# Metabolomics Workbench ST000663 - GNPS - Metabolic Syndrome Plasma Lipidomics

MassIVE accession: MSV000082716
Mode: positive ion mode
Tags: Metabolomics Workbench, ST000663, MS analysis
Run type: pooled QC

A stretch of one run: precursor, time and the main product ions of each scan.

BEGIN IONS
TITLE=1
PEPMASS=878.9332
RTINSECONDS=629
578.514 100
579.519 97
604.526 78
580.523 67
577.507 62
603.522 57
605.531 53
581.531 34
576.505 33
602.520 30
861.768 25
575.496 8
606.543 7
607.546 6
601.517 6
876.811 6
875.968 4
265.249 2
341.293 2
859.777 2
END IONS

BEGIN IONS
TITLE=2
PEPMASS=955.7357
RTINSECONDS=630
601.518 100
603.533 94
599.500 50
627.535 38
575.503 23
577.509 18
900.810 16
883.774 16
577.528 14
265.255 12
339.291 12
605.553 11
895.706 8
263.234 8
337.273 7
629.554 7
865.778 5
247.246 4
313.282 4
602.598 4
938.757 4
573.489 4
545.479 3
600.794 3
605.537 3
883.814 3
341.310 3
245.225 3
END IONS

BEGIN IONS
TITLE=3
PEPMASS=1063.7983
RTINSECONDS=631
1063.796 100
355.067 26
371.099 25
429.087 19
905.753 18
445.118 11
281.049 9
341.018 9
503.109 5
372.096 4
356.065 4
359.028 4
519.139 3
372.118 3
446.114 3
297.080 3
285.006 3
990.929 2
223.064 2
905.718 2
221.086 2
445.145 1
147.066 1
430.103 1
577.508 1
504.114 1
863.794 1
207.030 1
END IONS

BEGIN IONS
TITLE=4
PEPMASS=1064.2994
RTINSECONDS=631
1064.303 100
371.101 40
355.068 35
445.120 19
429.086 18
356.072 13
905.755 12
281.052 8
446.122 8
430.091 6
341.016 6
504.101 5
372.110 5
266.997 4
223.063 4
297.083 3
447.115 3
373.088 3
431.081 3
298.085 3
221.081 3
447.132 3
359.020 3
519.154 2
906.783 2
282.052 2
342.015 2
372.096 2
END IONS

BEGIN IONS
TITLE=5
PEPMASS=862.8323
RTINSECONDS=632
563.502 100
589.517 68
577.517 44
603.533 35
575.502 29
565.517 26
591.532 10
845.757 4
561.486 4
END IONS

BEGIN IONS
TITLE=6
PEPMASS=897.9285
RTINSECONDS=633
563.504 100
589.516 94
577.518 91
603.535 62
810.597 56
600.616 35
575.516 30
565.519 28
600.513 27
598.607 21
810.576 19
880.729 18
575.491 18
602.522 15
88.116 14
591.515 14
250.258 14
598.483 13
250.277 11
561.492 10
894.859 9
894.915 9
265.250 8
810.626 8
597.484 8
578.504 7
563.541 7
252.273 7
END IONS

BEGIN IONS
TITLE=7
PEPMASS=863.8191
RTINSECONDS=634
564.503 100
590.518 88
563.503 55
578.517 49
589.515 43
576.503 40
577.515 38
566.520 35
604.535 31
565.516 20
575.500 19
551.503 14
592.534 13
603.536 13
846.758 7
591.529 6
562.488 6
549.493 3
265.253 3
605.549 3
313.272 3
561.482 3
552.499 2
828.720 2
END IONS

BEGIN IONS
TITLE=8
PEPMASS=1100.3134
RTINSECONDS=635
1100.307 100
371.099 42
355.070 32
445.117 21
429.090 20
281.053 10
341.025 7
503.102 6
299.056 4
207.035 4
297.083 4
1064.750 3
519.138 3
372.095 2
577.131 2
1055.691 2
268.979 2
223.059 1
415.044 1
1055.748 1
430.098 1
267.006 1
END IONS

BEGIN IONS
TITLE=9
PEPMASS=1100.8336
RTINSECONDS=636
371.100 100
355.069 69
445.118 53
429.090 52
281.052 25
341.015 22
446.119 16
356.072 16
503.109 15
430.086 14
1056.707 12
372.107 12
297.081 11
415.038 8
1056.762 7
221.082 6
855.767 6
299.062 6
1083.776 5
519.131 5
266.995 5
223.067 4
603.537 4
577.514 4
282.054 4
416.041 3
881.784 3
504.101 3
END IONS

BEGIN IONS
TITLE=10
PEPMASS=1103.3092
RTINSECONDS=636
1103.304 100
371.103 18
355.066 15
357.068 10
446.122 10
445.125 6
356.063 6
372.096 6
431.083 6
447.112 6
373.095 6
429.080 5
341.026 5
374.098 4
342.025 4
297.082 4
430.082 4
447.125 3
504.092 3
449.116 3
221.083 3
223.062 3
343.008 3
445.106 3
448.114 3
850.765 3
850.793 3
281.054 3
END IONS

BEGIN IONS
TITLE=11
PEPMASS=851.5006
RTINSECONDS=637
577.517 100
578.521 82
551.501 59
552.505 45
549.487 3
550.487 3
239.237 2
END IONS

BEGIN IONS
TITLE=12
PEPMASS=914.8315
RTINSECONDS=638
615.536 100
617.549 58
601.516 51
627.531 32
896.877 25
897.777 25
591.532 22
603.536 17
589.518 12
641.556 9
632.641 9
641.537 7
577.517 7
629.552 6
634.646 5
613.512 5
264.267 5
879.766 4
337.268 3
614.624 3
589.549 3
577.531 3
897.877 3
605.547 3
599.491 3
585.502 3
575.495 3
527.495 2
END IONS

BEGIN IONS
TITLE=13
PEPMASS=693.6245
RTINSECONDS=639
371.356 100
370.354 97
693.628 54
372.358 47
369.348 33
147.115 4
162.135 4
301.275 4
161.135 3
205.197 2
109.103 2
206.190 2
203.183 2
163.147 2
END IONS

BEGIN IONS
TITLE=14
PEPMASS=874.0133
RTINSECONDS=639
574.504 100
576.498 98
600.513 58
577.502 57
599.507 44
578.520 43
574.583 43
600.481 33
575.497 32
573.478 29
856.723 26
856.760 26
856.829 26
786.621 25
602.526 22
601.526 22
600.592 22
786.578 17
END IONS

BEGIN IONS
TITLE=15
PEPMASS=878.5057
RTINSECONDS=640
578.519 100
604.536 65
577.516 49
579.523 42
605.539 28
603.532 26
576.503 7
580.534 6
575.501 3
265.252 2
581.537 2
861.781 2
END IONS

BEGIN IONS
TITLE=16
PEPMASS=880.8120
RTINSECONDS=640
880.809 100
580.526 34
579.522 28
606.541 23
581.524 21
605.541 16
607.544 14
578.516 14
604.533 6
577.510 4
863.779 2
582.535 2
576.510 1
609.558 1
266.255 1
END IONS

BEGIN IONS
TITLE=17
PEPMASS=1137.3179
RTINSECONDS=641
1137.309 100
355.069 41
371.100 39
445.120 30
429.085 27
519.125 13
341.017 11
281.050 10
876.806 10
902.820 6
1119.969 6
876.774 4
415.031 4
223.054 3
297.080 3
221.083 3
267.003 2
281.037 2
342.016 1
END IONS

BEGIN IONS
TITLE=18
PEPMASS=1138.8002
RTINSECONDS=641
1138.814 100
371.100 28
355.069 25
445.118 18
429.086 16
356.071 9
446.119 8
281.051 8
372.100 8
341.018 7
430.092 6
357.067 5
373.097 5
447.113 5
503.104 4
431.082 3
342.018 3
519.134 3
504.107 3
359.030 2
223.061 2
505.108 2
266.997 2
297.078 2
282.053 2
520.140 2
521.141 2
283.044 2
END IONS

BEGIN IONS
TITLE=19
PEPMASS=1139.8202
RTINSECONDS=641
1139.814 100
371.098 18
355.067 14
372.102 13
445.119 12
429.087 11
356.069 10
357.067 9
430.087 7
281.053 7
446.117 7
373.100 7
447.112 6
341.014 4
342.023 4
299.056 4
431.076 4
266.997 3
519.132 3
297.080 3
431.094 3
285.007 3
282.051 3
432.087 3
223.064 3
504.109 2
358.064 2
374.100 2
END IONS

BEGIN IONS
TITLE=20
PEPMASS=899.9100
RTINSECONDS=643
369.353 100
602.519 79
600.504 43
600.609 39
601.533 29
599.495 25
899.910 22
882.864 20
626.510 14
812.630 14
598.600 13
604.521 12
252.267 10
313.275 10
147.120 9
578.525 9
603.527 7
587.447 7
577.498 7
882.749 4
163.142 4
598.474 3
END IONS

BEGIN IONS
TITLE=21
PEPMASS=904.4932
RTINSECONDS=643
604.536 100
603.529 57
606.550 41
602.520 40
605.543 30
601.516 16
886.789 8
630.550 6
607.557 6
578.520 4
887.788 3
629.547 2
577.513 2
END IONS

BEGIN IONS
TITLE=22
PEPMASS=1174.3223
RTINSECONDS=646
1174.332 100
371.099 32
355.073 32
429.086 26
445.118 15
341.016 15
281.055 6
267.002 5
605.534 5
445.148 5
503.111 5
372.090 4
890.808 4
579.545 3
629.534 3
221.082 3
285.021 3
629.554 2
519.143 2
577.522 2
359.035 2
369.354 1
297.081 1
END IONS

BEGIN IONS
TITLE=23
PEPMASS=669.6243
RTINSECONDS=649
371.358 100
370.355 83
669.626 51
372.362 43
369.348 21
147.116 3
244.216 3
161.131 3
288.273 2
219.218 2
162.136 2
135.115 2
END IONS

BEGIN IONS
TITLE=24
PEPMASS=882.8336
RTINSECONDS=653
882.824 100
579.531 21
608.557 19
580.530 17
581.538 17
609.567 15
582.547 12
605.549 11
607.553 11
577.517 9
583.539 6
552.505 4
578.518 4
551.501 2
267.259 1
553.500 1
626.512 1
865.779 1
606.549 1
555.508 1
580.582 1
878.842 1
END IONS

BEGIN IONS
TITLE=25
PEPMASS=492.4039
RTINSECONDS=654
102.129 100
363.176 13
60.083 6
397.068 4
251.042 4
419.236 3
END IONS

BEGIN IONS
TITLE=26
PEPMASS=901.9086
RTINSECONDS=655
602.520 100
602.620 58
604.533 52
883.771 39
601.513 38
884.783 37
884.864 35
602.641 24
841.696 18
884.899 16
603.525 13
883.721 12
883.802 12
604.654 10
602.593 10
884.817 9
601.542 8
600.505 8
252.268 7
884.945 6
602.551 5
580.524 5
577.528 5
252.261 3
163.142 3
578.514 3
547.455 2
END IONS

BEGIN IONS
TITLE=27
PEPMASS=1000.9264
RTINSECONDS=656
1000.918 100
88.113 16
603.551 4
983.844 4
579.523 4
369.351 3
357.078 2
866.812 2
605.542 1
505.116 1
983.698 1
END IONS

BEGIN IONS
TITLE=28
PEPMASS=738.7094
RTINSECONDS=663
738.702 100
88.113 48
658.509 28
703.593 3
580.564 3
END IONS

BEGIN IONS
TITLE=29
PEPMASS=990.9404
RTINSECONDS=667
990.933 100
102.129 27
973.852 5
843.720 4
669.612 4
693.618 2
972.903 2
643.598 1
987.721 1
88.113 1
605.543 1
693.593 1
END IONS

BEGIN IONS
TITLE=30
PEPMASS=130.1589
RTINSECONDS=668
130.159 100
88.115 13
74.096 11
END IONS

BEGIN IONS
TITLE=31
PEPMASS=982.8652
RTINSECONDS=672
982.875 100
965.730 19
683.594 13
601.515 12
685.610 11
661.612 6
965.851 4
663.625 3
709.604 2
635.604 2
625.508 1
603.528 1
291.230 1
682.572 1
597.479 1
919.584 1
681.566 1
681.592 1
END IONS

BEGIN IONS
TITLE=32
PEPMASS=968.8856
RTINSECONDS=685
968.872 100
671.630 30
669.616 18
951.868 15
673.639 7
369.350 6
599.501 4
619.600 3
603.532 3
671.577 2
623.574 2
645.614 2
695.639 2
575.494 2
601.511 2
623.620 2
695.590 1
965.784 1
933.872 1
933.689 1
628.537 1
456.381 1
622.634 1
367.337 1
629.533 1
END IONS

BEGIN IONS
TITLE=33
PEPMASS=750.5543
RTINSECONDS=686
750.564 100
88.114 14
343.155 7
609.522 4
END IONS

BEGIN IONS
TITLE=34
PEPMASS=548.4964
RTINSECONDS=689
475.415 100
419.347 52
548.497 38
149.060 34
419.366 21
167.066 18
507.220 18
107.048 14
531.465 9
489.251 9
105.001 8
102.126 6
531.421 5
121.063 2
END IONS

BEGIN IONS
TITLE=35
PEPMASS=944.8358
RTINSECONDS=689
944.846 100
645.614 95
623.572 78
671.626 33
647.582 29
369.348 22
673.646 18
603.525 18
647.623 12
927.862 11
643.615 7
927.829 5
559.478 5
577.509 4
884.541 4
645.554 3
671.572 3
575.514 3
927.804 2
623.615 2
END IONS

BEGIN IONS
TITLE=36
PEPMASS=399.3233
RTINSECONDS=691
338.965 100
356.988 39
256.961 28
199.072 23
173.095 15
320.943 9
339.148 8
158.070 6
234.959 4
END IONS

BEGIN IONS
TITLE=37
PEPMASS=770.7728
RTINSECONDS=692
770.779 100
753.746 83
184.074 25
753.772 25
475.539 18
753.518 12
753.696 12
473.508 11
135.115 11
499.514 9
279.237 9
447.495 4
167.173 4
97.104 3
735.517 3
111.117 2
END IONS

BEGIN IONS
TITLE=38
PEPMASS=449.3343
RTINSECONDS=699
449.341 100
59.063 91
362.936 6
END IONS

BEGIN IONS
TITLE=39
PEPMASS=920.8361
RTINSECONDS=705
623.574 100
920.843 90
647.635 34
647.576 21
369.352 17
621.615 10
619.604 8
621.570 5
535.468 5
551.492 5
860.576 4
860.496 4
903.882 3
647.500 3
860.604 3
367.352 3
575.491 3
201.163 3
367.328 3
203.181 3
649.642 2
601.517 2
233.223 2
912.777 2
903.489 2
551.527 2
END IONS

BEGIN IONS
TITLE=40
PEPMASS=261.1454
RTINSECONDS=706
201.066 100
98.975 89
159.033 67
158.996 60
160.000 47
141.003 42
98.983 14
64.017 11
201.006 10
177.001 9
END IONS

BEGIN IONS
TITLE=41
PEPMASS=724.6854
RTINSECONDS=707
369.351 100
707.489 14
724.693 12
430.382 10
706.591 8
664.474 7
147.120 4
431.389 3
361.266 3
243.214 3
135.116 3
429.364 3
707.682 2
608.416 2
161.130 2
END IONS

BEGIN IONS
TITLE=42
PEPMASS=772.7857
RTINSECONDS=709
772.784 100
755.761 93
475.522 46
184.071 12
492.550 9
298.271 7
571.622 7
111.117 4
643.632 4
531.509 4
447.409 3
433.409 3
97.103 3
545.526 2
501.553 2
263.242 2
585.630 2
209.151 2
421.411 2
657.657 2
END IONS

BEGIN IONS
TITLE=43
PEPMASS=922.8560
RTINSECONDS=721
623.573 100
922.854 81
649.588 34
369.351 7
651.607 4
601.518 4
577.517 4
515.410 3
367.335 3
905.773 3
532.436 2
END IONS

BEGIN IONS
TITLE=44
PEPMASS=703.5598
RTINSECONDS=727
703.562 100
615.473 21
685.548 15
356.071 9
446.118 8
430.088 8
372.102 8
371.101 7
355.070 7
184.073 6
335.219 6
445.121 4
429.090 4
614.468 4
341.019 3
317.207 3
632.476 3
247.130 3
563.443 2
342.017 2
686.555 2
668.172 2
668.196 2
223.063 2
281.051 2
297.084 2
224.064 2
282.050 1
END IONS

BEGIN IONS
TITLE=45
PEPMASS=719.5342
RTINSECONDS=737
719.535 100
631.444 10
702.555 3
702.508 2
184.071 2
END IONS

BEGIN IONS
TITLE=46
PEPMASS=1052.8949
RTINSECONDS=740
1052.897 100
814.717 93
579.437 30
635.502 30
1035.871 24
815.724 3
979.806 3
547.412 2
END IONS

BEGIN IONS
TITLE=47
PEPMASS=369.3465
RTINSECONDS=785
369.351 100
266.979 78
164.955 15
147.115 9
161.132 9
192.961 8
182.964 8
135.116 5
249.044 4
327.077 4
287.265 4
178.960 4
175.149 4
133.101 3
259.241 3
311.124 3
264.987 3
123.118 3
257.232 3
215.182 3
95.088 3
243.211 2
109.102 2
121.102 2
203.182 2
309.054 2
149.135 2
221.008 2
END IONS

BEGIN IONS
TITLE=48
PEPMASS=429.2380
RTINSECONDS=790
429.240 100
343.001 24
383.329 24
371.167 13
327.971 12
369.197 12
368.918 12
311.120 9
368.888 8
88.113 8
128.958 8
309.043 8
410.860 7
324.943 6
102.130 6
165.091 5
368.985 5
205.122 5
342.960 5
339.857 5
308.829 5
308.894 5
262.930 4
387.926 3
387.204 3
309.172 3
286.902 3
103.132 3
END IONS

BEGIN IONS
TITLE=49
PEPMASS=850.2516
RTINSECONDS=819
850.248 100
355.070 45
371.099 27
445.115 20
429.086 15
815.209 11
341.016 10
576.500 9
550.493 8
281.051 8
575.501 5
578.521 4
223.061 3
503.112 3
266.993 2
359.035 2
297.089 1
503.091 1
415.043 1
END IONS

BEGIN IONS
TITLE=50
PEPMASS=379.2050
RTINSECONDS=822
214.953 100
258.964 68
149.023 54
256.992 30
232.962 14
300.876 13
275.008 12
196.939 8
172.941 7
102.127 4
318.947 3
276.969 3
258.934 3
END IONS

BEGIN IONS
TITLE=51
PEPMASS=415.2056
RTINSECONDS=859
415.208 100
88.114 11
256.967 6
207.914 3
303.078 3
303.143 3
102.130 2
89.116 2
354.943 2
303.095 2
128.953 1
119.091 1
357.149 1
END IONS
